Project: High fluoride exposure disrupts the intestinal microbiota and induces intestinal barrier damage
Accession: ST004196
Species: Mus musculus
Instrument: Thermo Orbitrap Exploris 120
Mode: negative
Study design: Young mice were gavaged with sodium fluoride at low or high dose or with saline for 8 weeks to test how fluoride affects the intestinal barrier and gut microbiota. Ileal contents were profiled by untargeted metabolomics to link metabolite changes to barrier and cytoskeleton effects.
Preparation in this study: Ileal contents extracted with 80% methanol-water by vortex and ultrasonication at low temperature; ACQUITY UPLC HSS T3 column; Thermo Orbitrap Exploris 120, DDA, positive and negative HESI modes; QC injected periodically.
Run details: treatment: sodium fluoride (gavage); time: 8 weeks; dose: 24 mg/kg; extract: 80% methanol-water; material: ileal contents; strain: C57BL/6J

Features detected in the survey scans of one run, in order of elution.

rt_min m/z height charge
6.52 466.329 1.5e6 -
6.52 474.301 1.0e6 1
6.52 456.347 8.9e5 1
6.53 564.343 5.0e5 1
6.54 467.332 4.1e5 -
6.55 100.930 5.6e5 -
6.55 413.363 5.4e5 1
6.55 903.670 4.7e5 1
6.56 102.932 3.0e6 -
6.56 378.300 8.5e5 1
6.56 446.131 7.3e5 1
6.56 102.938 5.7e5 -
6.56 475.163 5.1e5 1
6.56 757.397 4.4e5 1
6.56 478.226 4.2e5 1
6.56 513.288 3.7e5 -
6.56 327.232 2.6e6 1
6.56 488.074 1.6e6 1
6.56 425.163 7.2e5 1
6.56 492.067 5.5e5 1
6.56 395.220 5.3e5 -
6.56 555.441 4.7e5 -
6.57 327.126 2.0e6 1
6.57 494.322 3.9e5 -
6.57 800.562 3.6e5 -
6.59 155.865 6.0e5 -
6.59 360.266 8.9e5 1
6.60 370.295 4.4e5 1
6.60 605.405 4.6e5 1
6.61 153.868 8.3e5 -
6.61 450.300 7.6e5 1
6.62 112.985 1.7e6 -
6.63 297.243 9.0e5 1
6.63 98.939 3.0e6 -
6.63 100.929 5.0e5 -
6.67 353.141 1.2e6 1
6.67 703.514 5.2e5 1
6.67 494.288 3.6e5 1
6.68 526.226 2.3e6 1
6.68 462.277 8.0e5 -
6.68 860.481 6.3e5 -
6.68 441.311 4.1e5 1
6.69 395.277 5.5e5 1
6.69 427.215 2.0e6 1
6.69 832.486 1.9e6 1
6.69 750.528 1.8e6 1
6.69 100.929 8.1e5 -
6.69 464.073 8.4e5 1
6.69 422.131 8.2e5 1
6.69 363.266 5.1e5 1
6.69 451.163 5.1e5 -
6.70 117.928 3.1e6 -
6.70 616.205 5.4e5 1
6.70 303.232 6.8e5 1
6.70 828.542 6.8e5 1
6.71 861.484 4.2e5 -
6.72 392.316 1.7e6 1
6.73 429.194 3.7e5 1
6.74 236.817 5.1e5 -
6.74 585.342 6.2e5 1
6.76 234.819 1.2e6 -
6.76 433.261 6.0e5 -
6.76 591.265 7.4e5 -
6.77 244.848 5.9e5 -
6.77 407.264 7.4e5 1
6.77 770.538 3.7e5 -
6.77 592.267 4.1e5 -
6.78 850.497 8.8e5 1
6.78 102.938 5.1e5 -
6.79 446.102 3.7e5 -
6.79 554.336 1.2e6 1
6.79 768.538 1.1e6 1
6.79 402.163 4.5e5 -
6.80 716.594 1.7e6 -
6.80 146.927 1.5e6 1
6.80 616.205 1.3e6 1
6.80 442.071 1.1e6 1
6.80 429.173 8.1e5 1
6.80 590.492 7.7e5 1
6.80 718.597 5.1e5 1
6.80 599.499 3.8e5 -
6.80 673.453 3.7e5 -
6.80 398.131 1.7e6 1
6.80 440.074 1.3e6 -
6.80 453.230 9.0e5 -
6.80 427.215 8.3e5 1
6.80 633.436 7.5e5 -
6.80 427.160 5.7e5 -
6.80 455.246 4.9e5 -
6.80 454.233 4.5e5 -
6.81 619.420 1.5e6 1
6.81 888.676 1.4e6 -
6.81 557.456 9.7e5 -
6.81 459.331 9.6e5 -
6.81 576.202 8.8e5 -
6.81 555.441 7.7e5 -
6.81 860.682 6.9e5 -
6.81 846.555 6.9e5 -
6.81 84.939 6.3e5 -
6.81 426.300 6.0e5 -
6.81 428.382 5.2e5 -
6.81 680.620 5.2e5 -
6.81 507.312 5.1e5 -
6.81 684.613 5.0e5 -
6.81 467.328 4.9e5 -
6.81 144.041 4.9e5 -
6.81 539.144 4.7e5 -
6.81 737.494 4.4e5 -
6.81 606.508 3.9e5 -
6.81 94.790 3.9e5 -
6.81 321.219 3.9e5 -
6.81 573.452 3.3e6 -
6.81 591.462 2.5e6 1
6.81 112.985 2.3e6 -
6.81 194.905 2.1e6 -
6.81 165.019 2.0e6 1
6.81 602.481 1.5e6 1
6.81 133.923 1.5e6 -
6.81 230.053 1.5e6 -
6.81 602.446 1.5e6 1
6.81 890.691 1.5e6 1
6.81 865.501 1.4e6 -
6.81 187.047 1.3e6 -
6.81 477.304 1.2e6 1
6.81 716.518 1.2e6 1
6.81 642.395 1.0e6 1
6.81 738.505 9.5e5 1
6.81 311.201 7.6e5 -
6.81 521.493 6.1e5 -
6.81 769.501 5.8e5 1
6.81 566.479 5.7e5 -
6.81 714.624 5.4e5 -
6.81 701.610 5.1e5 -
6.81 468.303 5.1e5 -
6.81 610.278 5.1e5 -
6.81 419.256 5.0e5 -
6.81 630.509 4.9e5 -
6.81 876.677 4.7e5 -
6.81 479.338 4.5e5 -
6.81 134.922 4.4e5 -
6.81 736.518 4.4e5 -
6.81 207.994 3.8e5 -
6.82 339.199 3.0e6 1
6.82 217.853 2.9e6 -
6.82 285.243 2.7e6 1
6.82 397.368 2.7e6 1
6.82 574.452 2.5e6 1
6.82 411.383 2.3e6 1
6.82 413.363 2.1e6 1
6.82 439.378 1.8e6 1
6.82 463.288 1.7e6 1
6.82 479.082 1.4e6 1
6.82 559.472 1.3e6 -
6.82 214.859 1.3e6 -
6.82 555.272 1.2e6 1
6.82 381.336 1.1e6 -
6.82 271.227 9.6e5 -
6.82 557.297 7.1e5 -
6.82 497.292 7.1e5 1
6.82 485.326 6.6e5 -
6.82 433.235 6.6e5 -
6.82 490.357 6.2e5 -
6.82 510.264 6.1e5 -
6.82 514.284 5.3e5 -
6.82 994.730 5.2e5 -
6.82 181.071 4.9e5 -
6.82 925.862 4.6e5 -
6.82 525.324 4.4e5 -
6.82 615.539 4.2e5 -
6.82 203.936 4.2e5 -
6.82 461.273 4.1e5 -
6.82 714.507 4.0e5 -
6.82 649.523 3.9e5 -
6.82 511.268 3.7e5 -
6.82 513.289 3.6e5 -
6.82 608.525 2.8e6 1
6.82 399.347 2.5e6 1
6.82 616.461 2.1e6 1
6.82 473.282 1.9e6 1
6.82 466.165 1.9e6 1
6.82 452.277 1.4e6 1
6.82 427.378 1.3e6 -
6.82 630.476 1.2e6 1
6.82 187.941 1.0e6 -
6.82 325.238 7.7e5 -
6.82 218.852 7.5e5 -
6.82 483.275 7.3e5 1
6.82 297.153 7.1e5 -
6.82 700.608 7.0e5 -
6.82 650.535 6.9e5 1
6.82 886.661 6.9e5 1
6.82 732.563 6.7e5 -
6.82 283.264 5.7e5 -
6.82 588.433 5.7e5 -
6.82 481.297 4.6e5 -
6.82 409.235 4.6e5 -
6.82 337.205 4.1e5 -
6.82 269.211 4.0e5 -
6.82 558.460 3.9e5 -
6.82 672.576 3.7e5 -
